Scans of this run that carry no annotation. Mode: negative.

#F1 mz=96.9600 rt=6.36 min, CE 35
- 78.959 (40)
- 79.957 (35)
- 96.960 (100)

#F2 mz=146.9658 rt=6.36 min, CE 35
- 61.988 (100)
- 89.024 (4)
- 100.933 (7)
- 102.931 (16)
- 102.948 (4)

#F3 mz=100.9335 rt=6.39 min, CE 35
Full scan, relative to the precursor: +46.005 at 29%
- 56.794 (91)
- 59.050 (83)
- 80.646 (100)
- 84.936 (81)
- 96.066 (84)

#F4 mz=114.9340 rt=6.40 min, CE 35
- 54.999 (8)
- 60.019 (8)
- 80.104 (8)
- 97.931 (73)
- 114.934 (100)

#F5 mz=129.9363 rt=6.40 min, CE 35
- 61.988 (100)
- 88.040 (17)
- 97.931 (10)
- 101.973 (9)
- 123.125 (9)

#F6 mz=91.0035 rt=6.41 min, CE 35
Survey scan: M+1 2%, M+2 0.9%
- 74.938 (87)
- 77.898 (91)
- 80.103 (78)
- 88.025 (100)

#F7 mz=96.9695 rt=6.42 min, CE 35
- 78.959 (100)
- 79.957 (83)

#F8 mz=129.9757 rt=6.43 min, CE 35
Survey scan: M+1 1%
- 61.988 (100)
- 82.059 (8)
- 88.040 (13)
- 100.990 (8)

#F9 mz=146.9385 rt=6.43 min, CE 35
- 61.988 (100)
- 66.038 (4)
- 89.024 (4)
- 100.926 (5)
- 102.932 (25)
- 102.937 (5)
- 102.948 (7)
- 144.040 (4)

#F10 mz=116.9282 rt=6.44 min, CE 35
- 99.925 (84)
- 100.926 (2)
- 116.928 (100)

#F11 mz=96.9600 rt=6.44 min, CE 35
- 78.959 (40)
- 79.957 (34)
- 96.960 (100)

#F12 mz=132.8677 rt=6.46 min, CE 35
- 78.959 (5)
- 89.935 (4)
- 96.969 (5)
- 99.045 (4)
- 99.925 (13)
- 100.933 (54)
- 102.931 (19)
- 102.938 (4)
- 115.920 (100)
- 132.867 (37)

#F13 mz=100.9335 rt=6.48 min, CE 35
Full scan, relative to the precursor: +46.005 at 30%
- 67.954 (100)
- 69.089 (95)
- 83.109 (98)

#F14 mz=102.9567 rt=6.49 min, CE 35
- 57.607 (90)
- 58.330 (100)
- 72.464 (90)
- 77.606 (94)
- 80.513 (82)
- 91.133 (80)
- 100.148 (87)

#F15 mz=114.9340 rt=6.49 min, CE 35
- 53.039 (7)
- 93.082 (7)
- 97.931 (97)
- 114.934 (100)

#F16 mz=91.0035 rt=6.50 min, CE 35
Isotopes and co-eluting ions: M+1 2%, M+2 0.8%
- 50.457 (79)
- 61.983 (100)
- 68.438 (91)

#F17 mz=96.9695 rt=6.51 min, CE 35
- 78.959 (100)
- 79.957 (94)

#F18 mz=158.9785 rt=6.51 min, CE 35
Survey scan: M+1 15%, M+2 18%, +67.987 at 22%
- 86.993 (11)
- 88.055 (5)
- 102.988 (83)
- 126.166 (5)
- 130.983 (100)
- 151.819 (6)
- 158.978 (7)

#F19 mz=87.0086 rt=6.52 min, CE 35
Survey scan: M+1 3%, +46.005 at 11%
- 87.008 (100)
- 87.485 (46)

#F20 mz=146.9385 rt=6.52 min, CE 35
- 61.988 (100)
- 78.895 (4)
- 87.993 (4)
- 100.933 (5)
- 102.932 (23)
- 102.937 (5)

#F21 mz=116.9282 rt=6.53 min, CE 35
- 99.925 (83)
- 100.926 (2)
- 116.928 (100)

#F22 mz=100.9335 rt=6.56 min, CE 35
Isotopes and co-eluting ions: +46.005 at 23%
- 51.935 (100)
- 60.907 (91)
- 97.136 (81)

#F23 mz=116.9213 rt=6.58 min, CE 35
- 99.925 (100)
- 100.926 (3)

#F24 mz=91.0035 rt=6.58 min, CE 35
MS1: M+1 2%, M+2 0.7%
- 50.364 (89)
- 51.971 (90)
- 53.291 (99)
- 66.282 (95)
- 75.735 (100)
- 78.753 (98)
- 86.857 (93)
- 87.958 (98)

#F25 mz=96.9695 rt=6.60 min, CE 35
- 78.959 (100)
- 79.957 (96)

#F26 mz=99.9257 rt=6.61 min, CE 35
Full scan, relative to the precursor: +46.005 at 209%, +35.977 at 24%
- 67.466 (9)
- 71.665 (10)
- 95.404 (9)
- 96.224 (10)
- 99.925 (100)

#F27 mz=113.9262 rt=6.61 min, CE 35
- 69.903 (23)
- 79.036 (27)
- 97.931 (93)
- 113.926 (100)

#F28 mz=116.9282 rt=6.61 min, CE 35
- 99.925 (100)
- 100.926 (4)
- 116.928 (100)

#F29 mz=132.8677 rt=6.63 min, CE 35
- 62.967 (3)
- 78.959 (4)
- 84.915 (3)
- 96.969 (4)
- 99.925 (14)
- 100.933 (63)
- 101.924 (3)
- 102.932 (15)
- 115.920 (100)
- 132.867 (32)

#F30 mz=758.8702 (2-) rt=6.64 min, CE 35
- 124.040 (6)
- 127.051 (8)
- 128.035 (59)
- 145.098 (16)
- 173.471 (22)
- 212.140 (20)
- 256.130 (38)
- 663.328 (12)
- 736.858 (6)
- 758.867 (100)

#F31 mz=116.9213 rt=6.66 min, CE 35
- 99.925 (100)
- 100.926 (4)

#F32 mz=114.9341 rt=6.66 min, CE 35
- 74.077 (6)
- 97.931 (100)
- 114.934 (73)

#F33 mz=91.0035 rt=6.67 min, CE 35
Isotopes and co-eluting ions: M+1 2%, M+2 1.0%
- 67.982 (100)
- 84.400 (86)

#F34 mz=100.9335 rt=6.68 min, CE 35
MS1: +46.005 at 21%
- 51.975 (81)
- 74.032 (87)
- 85.017 (100)

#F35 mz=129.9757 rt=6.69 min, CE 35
- 61.988 (100)
- 85.973 (7)
- 88.040 (14)
- 117.902 (7)

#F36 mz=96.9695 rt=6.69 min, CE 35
- 78.959 (100)
- 79.957 (100)

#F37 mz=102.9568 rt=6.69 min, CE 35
- 52.703 (98)
- 64.355 (100)

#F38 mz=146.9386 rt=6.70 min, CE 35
- 61.988 (100)
- 84.930 (3)
- 89.024 (5)
- 100.925 (7)
- 102.932 (29)
- 117.073 (3)
- 120.882 (3)

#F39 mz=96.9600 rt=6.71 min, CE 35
- 78.959 (43)
- 79.957 (39)
- 96.960 (100)

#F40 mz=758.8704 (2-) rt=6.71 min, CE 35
- 127.051 (8)
- 128.035 (61)
- 145.098 (19)
- 212.140 (16)
- 256.130 (34)
- 663.328 (13)
- 734.858 (5)
- 736.854 (6)
- 749.862 (4)
- 758.868 (100)

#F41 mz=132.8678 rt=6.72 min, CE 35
- 75.994 (3)
- 99.926 (16)
- 100.933 (67)
- 102.932 (18)
- 102.937 (5)
- 107.027 (3)
- 115.920 (100)
- 124.841 (3)
- 126.915 (3)
- 132.868 (25)

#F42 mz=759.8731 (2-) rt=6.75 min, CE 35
- 127.051 (12)
- 128.035 (100)
- 129.038 (10)
- 145.098 (24)
- 173.465 (11)
- 212.140 (24)
- 256.130 (40)
- 257.133 (9)
- 663.827 (11)
- 759.870 (80)

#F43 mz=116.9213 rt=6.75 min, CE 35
- 99.925 (100)
- 100.926 (4)

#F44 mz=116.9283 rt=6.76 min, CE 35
- 99.925 (100)
- 100.926 (5)
- 116.928 (90)

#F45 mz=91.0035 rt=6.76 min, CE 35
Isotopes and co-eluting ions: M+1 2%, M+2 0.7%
- 60.512 (80)
- 66.767 (83)
- 71.042 (86)
- 79.241 (100)

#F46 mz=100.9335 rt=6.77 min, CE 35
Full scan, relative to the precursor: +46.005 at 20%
- 52.695 (83)
- 58.959 (100)
- 60.139 (73)
- 61.422 (88)
- 61.480 (80)
- 61.865 (81)
- 65.718 (85)
- 65.808 (86)
- 71.838 (77)
- 89.462 (78)

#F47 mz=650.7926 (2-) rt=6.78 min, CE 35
- 115.051 (18)
- 128.035 (20)
- 145.098 (7)
- 181.098 (6)
- 211.001 (4)
- 212.140 (8)
- 256.130 (15)
- 339.167 (5)
- 641.785 (23)
- 650.790 (100)

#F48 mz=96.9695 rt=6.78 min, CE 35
- 78.959 (100)
- 79.957 (93)

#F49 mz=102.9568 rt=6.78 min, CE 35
- 56.782 (77)
- 59.035 (71)
- 72.589 (74)
- 81.713 (91)
- 83.581 (83)
- 91.201 (97)
- 97.650 (100)

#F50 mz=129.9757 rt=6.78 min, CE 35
- 61.988 (100)
- 83.049 (6)
- 88.040 (14)
- 107.029 (6)
- 112.965 (7)

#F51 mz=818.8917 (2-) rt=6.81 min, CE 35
- 128.035 (95)
- 145.098 (36)
- 167.046 (8)
- 173.464 (11)
- 212.140 (46)
- 256.130 (81)
- 618.514 (7)
- 796.873 (23)
- 809.882 (8)
- 818.889 (100)

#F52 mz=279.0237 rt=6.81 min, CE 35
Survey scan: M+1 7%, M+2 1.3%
- 107.037 (26)
- 108.045 (3)
- 150.056 (85)
- 194.045 (100)

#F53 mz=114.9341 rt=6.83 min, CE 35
- 56.112 (8)
- 59.154 (7)
- 62.427 (7)
- 65.370 (7)
- 68.504 (7)
- 68.835 (7)
- 72.507 (8)
- 75.346 (7)
- 97.931 (100)
- 114.934 (76)

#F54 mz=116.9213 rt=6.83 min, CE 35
- 99.925 (100)
- 100.926 (3)

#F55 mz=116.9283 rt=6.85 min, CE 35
- 99.925 (100)
- 100.926 (4)
- 116.928 (83)

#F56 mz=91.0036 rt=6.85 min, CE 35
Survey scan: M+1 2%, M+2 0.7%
- 55.071 (95)
- 75.979 (100)
- 76.934 (87)
- 85.058 (90)

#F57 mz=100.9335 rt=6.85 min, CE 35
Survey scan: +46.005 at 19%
- 52.935 (77)
- 53.173 (78)
- 61.189 (85)
- 61.611 (82)
- 78.188 (91)
- 79.770 (83)
- 86.049 (95)
- 96.979 (82)
- 97.478 (100)

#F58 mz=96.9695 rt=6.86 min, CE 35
- 78.959 (100)
- 79.957 (94)

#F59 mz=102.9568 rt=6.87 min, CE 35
- 54.178 (96)
- 56.634 (91)
- 58.538 (91)
- 73.740 (98)
- 77.202 (100)
- 79.253 (98)
- 85.201 (96)
- 87.194 (97)

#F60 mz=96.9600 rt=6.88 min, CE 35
- 78.959 (40)
- 79.957 (37)
- 96.960 (100)

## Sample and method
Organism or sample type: Homo sapiens
MS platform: Thermo Fusion Tribrid Orbitrap
Clinical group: ulcerative colitis
Treatment: after FMT-AID
Material: colon biopsy
Sample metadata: factor: Post-FMT; sample source: Biopsy; chromatography: Reversed phase; ACQUITY UPLC CSH C18 (100 x 1 mm, 1.7 um)
Project: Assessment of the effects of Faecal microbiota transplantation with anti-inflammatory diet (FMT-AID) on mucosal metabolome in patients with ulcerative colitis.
